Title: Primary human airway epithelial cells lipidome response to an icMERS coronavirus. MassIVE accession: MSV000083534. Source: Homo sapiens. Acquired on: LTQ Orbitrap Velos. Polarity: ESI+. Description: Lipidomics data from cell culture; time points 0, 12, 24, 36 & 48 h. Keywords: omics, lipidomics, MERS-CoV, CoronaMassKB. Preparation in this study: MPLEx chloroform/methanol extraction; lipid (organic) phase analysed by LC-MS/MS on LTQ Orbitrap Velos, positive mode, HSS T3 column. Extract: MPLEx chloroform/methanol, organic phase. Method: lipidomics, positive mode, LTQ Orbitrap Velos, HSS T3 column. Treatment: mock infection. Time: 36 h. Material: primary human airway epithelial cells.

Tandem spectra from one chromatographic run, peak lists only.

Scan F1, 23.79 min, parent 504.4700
mz,intensity
391.3885,999
392.3569,464
364.3770,371
390.4000,310
363.4490,136
365.3041,135
487.3215,99
486.3288,83
140.1400,54
141.0745,44

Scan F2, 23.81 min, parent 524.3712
mz,intensity
506.4704,999
184.0448,919
463.3159,125
507.4387,105
367.3793,52
403.3595,47
385.4140,41

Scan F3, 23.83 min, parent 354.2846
mz,intensity
103.0512,999
337.2715,778
175.0714,693
336.2695,190
326.3720,106

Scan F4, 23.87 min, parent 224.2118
mz,intensity
124.0815,999
152.0913,976
138.1155,749
110.1045,400
167.2169,289
206.1277,143
125.0418,135
153.0690,111
164.1766,103
207.2000,83
113.1121,67
141.1145,66
166.1903,58
127.0912,55
182.1018,47
178.1585,42

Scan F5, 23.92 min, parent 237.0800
mz,intensity
195.0358,999
116.9678,524
237.0828,148
134.9783,82

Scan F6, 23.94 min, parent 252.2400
mz,intensity
180.1539,999
138.1056,383
153.0850,271
140.1226,223
155.1018,75
113.0410,41

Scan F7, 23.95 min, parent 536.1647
mz,intensity
299.0609,999
149.0445,597
281.0504,569
344.9756,339
167.0549,214
415.0354,196
359.0277,146
221.0838,107
225.0423,77
223.0631,76
341.0165,68
239.0941,68
417.8562,59
326.9647,41

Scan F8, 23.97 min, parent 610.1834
mz,intensity
355.0691,999
285.0088,294
292.2012,281
221.0838,260
299.0609,203
149.0444,163
376.2583,151
239.0943,147
281.0504,123
400.9836,101
415.0352,89
418.9937,83
167.0552,54
344.9756,47

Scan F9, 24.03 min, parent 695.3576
mz,intensity
677.6755,999
676.9714,850
580.5797,696
638.4951,603
637.2093,545
639.5311,507
660.5233,349
597.5668,302
184.0315,267
634.7931,251
687.1251,230
686.4359,224
678.6863,218
594.5339,211
635.5402,201
632.3131,194
659.4609,188
651.2031,185
575.4019,183
610.3204,176
609.5143,170
533.1094,166
489.2293,164
357.1652,155
590.4505,152
652.1827,146
520.4608,144
571.7857,143
554.3331,138
574.0959,128
307.0856,126
331.9569,108
509.4313,105
662.7510,105
421.3341,92
496.4291,87

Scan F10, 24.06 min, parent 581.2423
mz,intensity
337.0240,999
393.0863,810
525.1807,703
469.1179,395
581.2434,363
147.1169,263
239.0469,206
526.1843,171
394.0898,111
338.0273,100
470.1216,82
413.0555,56
295.1097,52
227.0469,42
189.1640,41

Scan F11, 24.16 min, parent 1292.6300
mz,intensity
974.7935,999
1274.8871,216
824.8972,102
1208.1919,72
594.4260,62
1174.5819,48
1064.5619,46
652.8619,45
595.2139,42

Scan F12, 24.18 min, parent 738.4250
mz,intensity
639.3795,999
637.4453,425
720.5266,341
576.4362,325
638.4620,291
721.6638,282
659.4399,269
680.5253,192
660.5822,168
703.6071,137
708.3506,127
678.7782,90
640.7453,75
704.6427,68
623.4626,63
681.3595,61
653.3655,57
641.6484,57
597.6095,48
598.4093,45
552.7606,45
618.8152,43
600.4772,41
697.2983,40

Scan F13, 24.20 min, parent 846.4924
mz,intensity
661.7944,999
659.3586,185
846.4907,176
829.7449,148
828.4252,124
660.4758,114
210.1611,95
718.4880,61
759.5529,51
761.3247,44

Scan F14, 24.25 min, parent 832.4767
mz,intensity
659.3512,999
196.1708,589
355.0602,585
745.6123,573
647.6990,539
814.6281,471
772.4672,244
773.3048,211
660.2169,200
195.0170,191
796.6010,185
815.5873,168
774.5800,128
800.4448,114
267.0151,113
713.8038,103
645.2634,98
265.0536,95
711.4180,92
661.0968,87
797.8041,83
729.3926,82
577.2286,82
457.4064,81
281.1119,79
716.6896,70
633.6387,62
750.5934,59
699.4973,57
753.3009,55
758.2865,54
720.6007,52
748.4531,51
791.2560,50
503.1411,49
715.3066,44

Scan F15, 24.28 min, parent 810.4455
mz,intensity
793.5609,999
660.4044,814
750.0807,283
751.4928,258
659.3820,248
603.5955,247
625.7004,206
723.6215,204
712.7313,137
752.7578,126
792.6360,122
661.5665,121
184.0675,113
699.4868,101
174.1516,89
801.5334,89
766.6398,87
207.9607,57
255.2336,55
780.4681,55
748.4927,53
705.6060,53
655.8629,53
745.5007,53
692.4331,52
334.8992,51
747.6376,49
737.9252,46
488.1168,44
774.6943,44
691.8107,43
341.3172,42
767.4193,41

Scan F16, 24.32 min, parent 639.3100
mz,intensity
583.2480,999
527.1854,309
582.2451,227
639.3109,178
526.1823,138
394.0888,74
395.0909,73
393.0854,42

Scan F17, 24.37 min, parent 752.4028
mz,intensity
735.5767,999
734.3640,686
693.4897,506
716.6165,416
390.3574,339
637.0865,328
692.1338,246
697.3682,227
717.5747,222
597.4640,216
659.5642,208
722.2803,207
561.0845,192
422.4018,188
653.3138,186
667.4647,184
690.4042,166
553.8973,157
658.9210,149
299.8624,148
654.7057,148
676.0624,146
711.1473,145
493.1649,143
399.3884,139
725.5312,138
696.5499,134
594.5568,125
698.5481,112
640.3099,105
460.3584,101
660.5533,96
710.0387,95
291.2866,94
610.3672,93
679.4734,91

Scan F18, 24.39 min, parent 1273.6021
mz,intensity
637.3982,999
581.3674,326
525.2207,135

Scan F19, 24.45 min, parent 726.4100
mz,intensity
692.6282,999
677.5067,905
709.3275,834
667.6372,788
666.5574,757
637.4849,745
627.6903,642
708.4609,593
699.4646,571
659.3989,502
628.6411,438
694.4633,433
638.3356,397
668.4719,387
676.6807,359
611.5959,291
717.6051,291
707.6968,287
649.4827,282
660.4198,280
610.4288,263
639.5013,249
696.9503,213
683.5042,200
614.6427,196
477.4490,194
688.3209,175
670.4573,162
641.3193,161
682.2734,152
606.6644,149
629.6177,141
697.8367,133
687.5978,131
348.1800,130
410.2609,128

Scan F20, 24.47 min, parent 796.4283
mz,intensity
676.4436,999
736.1915,976
660.4276,844
778.6882,838
659.4751,713
779.6549,633
711.1375,627
655.7145,546
760.9824,488
737.4459,455
677.3345,391
693.5565,374
738.4432,361
782.5604,310
769.3479,271
590.2753,249
721.0914,178
709.5549,172
752.3615,166
489.3452,156
719.5657,153
475.8840,149
661.3533,146
208.0119,146
673.6006,138
645.3217,125
641.5567,123
733.2499,121
698.7941,120
553.3997,115
712.3018,114
369.2065,113
739.1451,112
540.3989,103
448.6577,102
554.6705,102

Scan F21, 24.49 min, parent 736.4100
mz,intensity
637.3373,999
719.4958,125
676.3505,103
638.2202,97
718.6705,94
677.4452,52
678.4293,44

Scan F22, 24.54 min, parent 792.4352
mz,intensity
607.6836,999
774.5634,374
659.5490,255
732.0973,147
692.3920,138
775.5922,123
707.4845,115
708.3258,108
510.4071,102
706.7926,92
756.5438,90
605.7177,85
776.3274,81
732.7314,79
671.0710,75
757.7786,74
763.1689,74
284.1931,68
478.1491,67
651.7727,63
606.8390,63
694.5543,62
532.4568,62
761.0214,57
729.6460,54
679.6058,53
563.4327,52
718.3717,51
733.6333,50
734.6611,48
731.0947,48
633.5996,47
661.4310,47
313.1674,45
637.5977,44
213.1803,43

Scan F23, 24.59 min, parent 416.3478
mz,intensity
399.2031,999
398.3514,922
339.1613,189
297.2814,179
381.3489,165
357.1680,163
356.1136,156
374.9527,141
370.6904,138
229.1863,135
358.2554,96
359.0905,94
283.2856,92
371.3746,82
372.3317,79
352.7229,74
294.2422,72
365.3376,72
327.2914,71
343.3527,70
296.2542,70
298.2237,69
328.0038,63
331.1079,58
314.1124,55
360.1499,55
303.3295,52
235.1906,49
388.2572,46
163.0507,46
342.1210,46
285.2669,45
317.0282,45
231.2487,45
335.2191,44
328.9020,44

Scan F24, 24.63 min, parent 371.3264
mz,intensity
353.2467,999
329.1121,737
354.2909,405
259.1483,373
315.2531,222
335.2934,167
355.1493,159
327.2457,139
283.2414,129
129.0971,118
313.1900,101
241.2528,99
311.2587,95
195.0249,94
295.0440,88
269.1304,84
245.1818,78
287.1177,76
147.1300,69
343.3808,67
231.2137,64
285.2485,61
177.1014,59
329.9767,57
341.2699,53
308.1815,46
265.2269,45
312.0469,42
133.0630,40

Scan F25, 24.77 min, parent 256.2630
mz,intensity
238.2145,999
196.2054,580
239.1519,541
214.0975,272
88.1088,268
195.1766,237
156.1308,216
220.1613,179
199.1415,147
198.2067,142
169.9966,140
186.1794,107
155.1834,93
197.0554,78
200.2306,77
172.1218,76
237.2731,66
157.0709,64
213.2072,64
142.1630,57
184.0759,56
228.1524,55
125.1501,53
122.0684,47
215.0270,46
123.1475,46
140.1833,45
153.1081,41
208.0218,40

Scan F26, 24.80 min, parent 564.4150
mz,intensity
480.3892,999
508.4142,427
481.3953,185
509.3723,94
547.3876,91
546.4318,65

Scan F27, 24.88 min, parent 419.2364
mz,intensity
297.2282,999
221.1585,444
117.0722,299
193.0948,143
401.3377,78
219.1233,59

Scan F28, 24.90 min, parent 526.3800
mz,intensity
508.4076,999
509.3783,473
470.1848,115
184.0221,102
327.1721,81
184.9986,58
225.0399,46
506.4708,41

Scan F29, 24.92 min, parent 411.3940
mz,intensity
393.3443,999
394.4333,244
369.3040,214
351.4293,204
355.2774,107
217.1719,105
323.0784,87
353.3604,85
327.0948,82
304.9814,76
368.2559,76
337.3929,70
241.1809,68
354.3728,67
253.0976,64
313.2902,64
366.8886,62
370.2186,60
263.2855,59
295.3205,57
299.3649,51
365.2785,48
285.1692,46
281.1991,46
350.6700,44
333.3178,43
239.2910,43
267.2000,42
341.1171,41
329.9935,41
140.1471,41

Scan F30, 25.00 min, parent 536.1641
mz,intensity
299.0610,999
281.0504,580
149.0445,509
415.0355,435
344.9757,216
167.0550,170
359.0277,153
223.0631,98
221.0839,97
341.0168,72
239.0943,70
